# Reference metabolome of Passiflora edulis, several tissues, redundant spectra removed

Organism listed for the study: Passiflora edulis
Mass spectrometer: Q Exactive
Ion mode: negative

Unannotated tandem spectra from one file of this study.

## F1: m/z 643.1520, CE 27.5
strong (>30%): 59.012 71.012 121.028 125.023 135.044 137.023 153.018 165.018 177.019 179.034 181.013 193.014 195.029 207.030 219.029 303.073 327.052 447.092 491.109 505.102 523.111 593.150 609.147 643.152
medium (5-30%): 80.964 85.028 93.033 111.008 149.023 167.034 175.039 183.029 203.034 223.024 235.024 357.063

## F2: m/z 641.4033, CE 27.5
strong (>30%): 197.118 211.133 219.100 309.207
medium (5-30%): 111.080 233.115 291.196 310.210 331.189
weak (<5%): 57.033 59.012 61.987 69.033 71.012 136.076 147.117 151.112 165.127 169.122 181.123 183.138 193.122 198.121 199.133 212.137 215.104 220.103 227.128 262.118 263.202 313.180 332.192 375.178 387.253 405.265 445.245

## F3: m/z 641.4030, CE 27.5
strong (>30%): 291.197 309.207 331.189
medium (5-30%): 211.133 313.179 332.192
weak (<5%): 59.012 81.033 93.033 97.028 107.049 125.096 137.096 163.112 165.127 179.144 181.123 183.138 193.084 207.101 209.118 219.100 221.117 223.133 231.100 244.107 245.191 247.095 247.206 248.102 262.118 263.125 273.186 292.200 310.209 314.181

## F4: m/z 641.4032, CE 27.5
strong (>30%): 197.117 211.133 233.115 309.207
medium (5-30%): 61.987 111.080 147.117 165.128 169.123 198.121 215.105 219.099 234.118 291.197 310.210 331.189 405.265
weak (<5%): 57.033 59.012 69.033 83.049 101.023 109.065 119.085 151.112 153.127 183.138 193.122 199.133 212.137 263.201 265.181 292.201 313.178 387.254 445.245

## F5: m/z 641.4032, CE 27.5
strong (>30%): 262.118 331.189
medium (5-30%): 97.028 211.133 261.111 263.122 294.108 309.207 332.192
weak (<5%): 69.033 70.889 71.012 125.059 178.024 183.139 191.031 210.014 219.064 222.087 223.094 291.196 310.210 313.177 572.321 641.396

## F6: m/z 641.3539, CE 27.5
strong (>30%): 211.133 641.354
medium (5-30%): 59.012 61.987 291.196 313.179 325.254 343.264 359.259 369.243 387.254 405.264
weak (<5%): 71.013 85.028 89.023 101.023 113.023 135.080 161.045 183.138 212.136 213.149 233.116 241.180 253.093 275.166 309.207 315.270 331.188 333.280 341.249 351.232 361.275 406.268 447.222 547.236

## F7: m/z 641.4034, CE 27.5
strong (>30%): 309.207 331.189
medium (5-30%): 211.133 219.099 253.106 291.197 332.193
weak (<5%): 59.012 61.987 71.012 111.080 127.075 139.075 153.127 167.107 169.122 181.123 209.115 212.137 221.115 223.097 247.094 247.206 248.103 249.110 263.125 263.200 274.118 303.193 310.211 313.179 363.167

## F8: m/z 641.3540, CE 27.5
strong (>30%): 211.133
medium (5-30%): 183.139 212.137
weak (<5%): 59.012 61.987 71.012 78.958 89.023 101.023 152.995 193.122 235.081 253.093 447.223 623.347

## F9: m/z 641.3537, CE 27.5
strong (>30%): 197.118 211.133 233.116 309.207 405.265 641.351
medium (5-30%): 59.013 61.987 71.013 111.080 165.128 291.196 310.211 325.253 331.189 343.263 359.260 369.243 387.254
weak (<5%): 57.033 89.023 97.028 101.023 137.096 147.116 169.122 183.138 212.136 215.104 219.099 234.119 253.092 313.178 388.254 406.264 447.221

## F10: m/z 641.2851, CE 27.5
strong (>30%): 80.964 641.282
medium (5-30%): 59.013 61.987 71.013 78.985 79.956 94.980 101.023 122.975 134.975 148.991 152.985 164.985 225.007
weak (<5%): 57.033 72.992 73.028 78.958 81.033 85.028 87.007 89.023 96.959 97.028 106.980 113.023 119.034 125.023 127.039 136.990 161.045 179.055 206.997 209.117 299.044

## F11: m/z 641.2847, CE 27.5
strong (>30%): 80.964 641.282
medium (5-30%): 59.013 61.987 71.012 78.985 79.956 85.028 89.023 94.980 101.023 122.975 148.991 152.985 164.986 225.007
weak (<5%): 57.033 73.028 83.012 87.007 95.012 96.959 97.028 99.007 106.980 113.023 119.034 125.023 134.975 136.990 161.044 182.996 206.996 243.017 269.130 299.044

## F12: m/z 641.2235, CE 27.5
strong (>30%): 121.028 339.123
medium (5-30%): 59.012 71.013 89.023 101.023 113.023 119.034 179.055 281.082 309.077 324.100
weak (<5%): 61.987 72.992 85.028 87.008 95.012 122.032 131.034 143.034 149.045 161.044 235.075 253.086 263.072 291.066 293.081 294.088 296.104 308.105 310.081 323.093 328.054 340.127 578.159

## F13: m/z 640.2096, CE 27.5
strong (>30%): 61.987
weak (<5%): 71.013 580.223

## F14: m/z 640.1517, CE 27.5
strong (>30%): 61.987
weak (<5%): 59.012 175.024 197.117 369.061 521.223 522.228 577.155

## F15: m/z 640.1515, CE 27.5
strong (>30%): 309.040 327.051 577.156
medium (5-30%): 61.987 133.028 284.032 285.040 297.040 298.048 299.056 328.054 357.061 413.088 473.109 578.159
weak (<5%): 59.012 69.879 163.039 165.018 175.002 175.039 265.048 267.028 269.044 300.059 310.043 311.057 324.028 339.051 358.064 369.061 395.074 414.091 474.112

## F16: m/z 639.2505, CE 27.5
strong (>30%): 75.007 87.007 115.003 171.102 175.024 197.118 521.224
medium (5-30%): 59.012 71.012 72.992 85.028 89.023 101.023 109.028 113.023 127.039 135.029 169.122 239.129 241.144 253.092 285.134 519.206 522.228 551.233 561.219 579.226
weak (<5%): 73.028 83.012 97.028 123.044 161.045 169.050 195.138 221.118 223.133

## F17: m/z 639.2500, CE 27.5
strong (>30%): 75.007 197.117 521.224
medium (5-30%): 59.012 71.012 72.992 73.028 85.028 87.008 89.023 101.023 109.028 113.023 115.002 169.123 171.102 175.024 195.138 239.129 241.144 253.092 285.134 519.208 522.227 551.233 561.218 579.226
weak (<5%): 97.028 125.023 135.029 193.123 198.121 221.118 223.133 517.193 562.220

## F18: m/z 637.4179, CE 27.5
strong (>30%): 116.071 225.160 325.213
medium (5-30%): 129.102 140.071 144.102 182.105 210.149 326.216 343.224 424.282 442.292
weak (<5%): 59.012 71.049 78.958 117.055 125.035 130.086 143.118 152.994 153.102 171.006 180.102 183.113 185.165 194.118 198.112 207.150 209.093 226.163 229.155 239.104 267.207 283.165 329.208 443.293

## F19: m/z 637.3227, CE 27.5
strong (>30%): 619.312
medium (5-30%): 59.012 71.013 101.023 125.096 187.149 209.118 213.128 231.139 383.222 401.233 620.315 637.322
weak (<5%): 57.033 61.987 65.038 73.028 85.028 87.008 89.023 91.054 97.065 109.065 113.023 115.054 161.045 185.117 207.102 233.117 235.082 249.149 339.233 365.212 373.237 384.224 419.244

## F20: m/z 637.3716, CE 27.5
strong (>30%): 209.118 231.100 289.181 307.191 329.174
medium (5-30%): 59.012 61.987 81.033 83.013 95.049 97.065 123.044 125.096 137.096 163.112 165.128 185.118 191.143 207.102 210.121 225.113 233.115 245.190 285.183 290.184 291.197 308.194 317.173 539.297 637.380
weak (<5%): 57.033 80.026 97.028 123.080 181.123 191.107

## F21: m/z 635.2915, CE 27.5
strong (>30%): 88.987
medium (5-30%): 59.013 60.992 89.023
weak (<5%): 61.987 71.012 73.028 74.023 87.007 88.003 101.023 113.024 128.034 143.045 207.964 253.093 306.076 307.081 309.207 311.222

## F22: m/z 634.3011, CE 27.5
strong (>30%): 143.045 306.076
medium (5-30%): 74.023 99.055 128.034 160.006 179.045 210.088 254.078 272.089 288.066 307.079
weak (<5%): 58.028 59.012 71.013 86.024 87.055 90.001 101.071 102.055 109.039 112.039 127.050 135.055 141.066 145.061 146.045 153.066 166.098 167.045 167.082 177.033 181.061 185.056 197.056 242.078

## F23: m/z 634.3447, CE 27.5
strong (>30%): 71.013 634.345
medium (5-30%): 59.013 73.028 85.028 88.039 89.023 96.959 101.023 113.023 115.003 143.045 293.188 308.074 519.317 573.266 607.255
weak (<5%): 61.987 74.023 83.012 87.007 105.018 128.034 135.045 161.045 179.034 272.088 306.078 307.079 338.270 356.280 357.265 518.333 590.358 591.317 608.259

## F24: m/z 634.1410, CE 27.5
strong (>30%): 385.056 505.098 607.130 634.139
medium (5-30%): 121.028 125.024 133.029 137.024 149.023 151.003 165.018 177.018 189.019 191.035 193.013 205.014 235.023 285.042 297.041 301.035 313.036 314.043 327.050 329.031 343.043 355.045 367.045 369.061 415.068 487.085 503.082 506.102 514.097 521.095 589.121 608.134

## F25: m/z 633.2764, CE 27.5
strong (>30%): 85.028 111.008 129.018 205.035
medium (5-30%): 57.033 59.013 71.012 83.013 89.023 101.023 113.023 161.045 171.102 223.045 306.077 427.234 615.255
weak (<5%): 55.017 61.987 72.992 73.028 75.007 84.020 87.008 96.959 119.034 128.035 129.054 130.022 143.045 149.044 179.055 187.024 206.038 428.237 471.256

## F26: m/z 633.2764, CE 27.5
strong (>30%): 85.028 111.008 129.018 205.035
medium (5-30%): 57.033 59.013 71.012 83.013 89.023 101.023 113.023 161.045 171.102 223.045 306.077 427.234 615.255
weak (<5%): 55.017 61.987 72.992 73.028 75.007 84.020 87.008 96.959 119.034 128.035 129.054 130.022 143.045 149.044 179.055 187.024 206.038 428.237 471.256

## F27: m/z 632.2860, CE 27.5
strong (>30%): 143.045 306.077
medium (5-30%): 58.029 74.023 96.959 99.055 128.034 160.007 179.045 210.088 254.078 272.089 288.066 307.079
weak (<5%): 59.013 61.987 71.013 82.029 86.024 87.055 101.023 102.055 109.040 112.039 127.050 135.056 141.066 144.049 145.061 146.045 153.066 166.097 167.045 177.033 185.056 197.056

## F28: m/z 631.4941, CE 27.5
strong (>30%): 277.217
medium (5-30%): 278.221
weak (<5%): 54.930 78.958 85.955 109.065 293.123 481.673 512.577 527.814 597.202

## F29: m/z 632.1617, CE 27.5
strong (>30%): 59.012 147.044 165.055 207.066
weak (<5%): 68.012 72.992 119.049 121.119 148.048 149.076 161.044 166.058 177.974 208.069 230.066 249.255 301.180 348.888 477.483 572.583

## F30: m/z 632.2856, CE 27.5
strong (>30%): 143.045 306.076
medium (5-30%): 58.028 74.023 99.055 128.034 160.006 179.045 210.088 254.078 272.089 288.066 307.079
weak (<5%): 61.987 82.029 86.023 87.055 97.039 101.071 102.055 112.039 116.017 125.034 127.050 135.056 141.066 144.048 145.061 146.045 153.066 166.098 167.045 167.081 177.033 181.061 185.056

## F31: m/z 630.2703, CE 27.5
strong (>30%): 143.045 306.077
medium (5-30%): 58.028 61.987 74.023 99.055 128.034 160.007 179.045 210.087 254.079 272.088 288.066 307.079
weak (<5%): 60.900 71.012 86.023 109.076 146.045 153.066 167.045 177.034 329.206 452.839

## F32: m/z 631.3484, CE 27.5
strong (>30%): 59.012
weak (<5%): 61.987 397.274 429.264 571.328

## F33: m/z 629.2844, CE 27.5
strong (>30%): 80.964 629.284
medium (5-30%): 71.013 79.956 94.980 164.986 209.081 225.007 306.076
weak (<5%): 59.013 61.987 63.961 73.028 78.985 85.028 87.007 96.959 97.028 101.023 106.979 122.975 125.024 128.034 134.975 143.045 148.990 152.985 161.024 176.047 179.034 194.058 195.065 206.996 211.133 272.088 299.044

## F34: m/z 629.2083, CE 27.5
strong (>30%): 59.012
medium (5-30%): 71.013 85.028 101.023 161.045 175.024 269.102 311.114 451.132 579.160
weak (<5%): 57.033 61.987 73.028 81.033 83.013 97.028 113.023 115.002 123.044 125.023 149.023 151.038 153.018 167.034 171.101 177.019 235.023 281.082 337.071 339.077 359.072 397.138 479.111 489.111 595.156 612.158

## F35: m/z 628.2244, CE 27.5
strong (>30%): 59.013 71.012
medium (5-30%): 70.988 73.028 83.013 85.028 89.023 93.033 99.007 101.023 111.007 113.023 113.143 125.024 149.045 153.019 161.044 205.014 229.144 230.148 235.002 338.732 473.900 551.842

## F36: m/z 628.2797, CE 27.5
strong (>30%): 96.959 628.279
medium (5-30%): 80.964 106.029 185.986 188.001 279.233
weak (<5%): 59.012 71.012 73.028 79.956 95.951 97.029 105.018 176.986 293.248 321.243

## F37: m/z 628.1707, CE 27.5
strong (>30%): 113.006 176.071 470.166 548.144
medium (5-30%): 59.012 71.012 89.023 514.159 549.143 628.169
weak (<5%): 52.026 85.010 149.044 344.904 471.167

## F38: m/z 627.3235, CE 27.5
strong (>30%): 627.325
medium (5-30%): 59.012 71.013 85.028 89.023 101.023 113.023 465.270
weak (<5%): 57.033 58.005 61.987 72.992 73.028 75.008 80.964 83.012 87.008 88.987 95.013 97.028 99.008 111.007 119.034 125.023 137.023 151.025 161.045 167.034 182.021 193.014 303.217 345.081 373.078 447.262 465.105 466.276

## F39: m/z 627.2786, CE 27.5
strong (>30%): 78.958 152.995 311.223 627.279
medium (5-30%): 96.968 195.138 241.011 293.212 312.227
weak (<5%): 70.982 80.964 87.040 113.096 115.075 167.143 183.138 196.142 199.133 211.133 213.148 223.001 242.016 242.151 243.043 249.908 259.022 260.212 286.699 308.842 315.049 333.059 466.686

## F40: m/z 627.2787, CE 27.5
strong (>30%): 78.958 152.995 241.011 311.222 627.278
medium (5-30%): 96.968 195.138 293.212 447.216
weak (<5%): 57.033 59.012 61.987 69.033 71.012 73.028 85.028 101.023 113.023 113.096 115.075 125.096 136.991 167.143 181.122 183.138 197.118 211.133 213.149 223.001 242.015 253.094 259.023 297.124 312.226 315.048 323.104
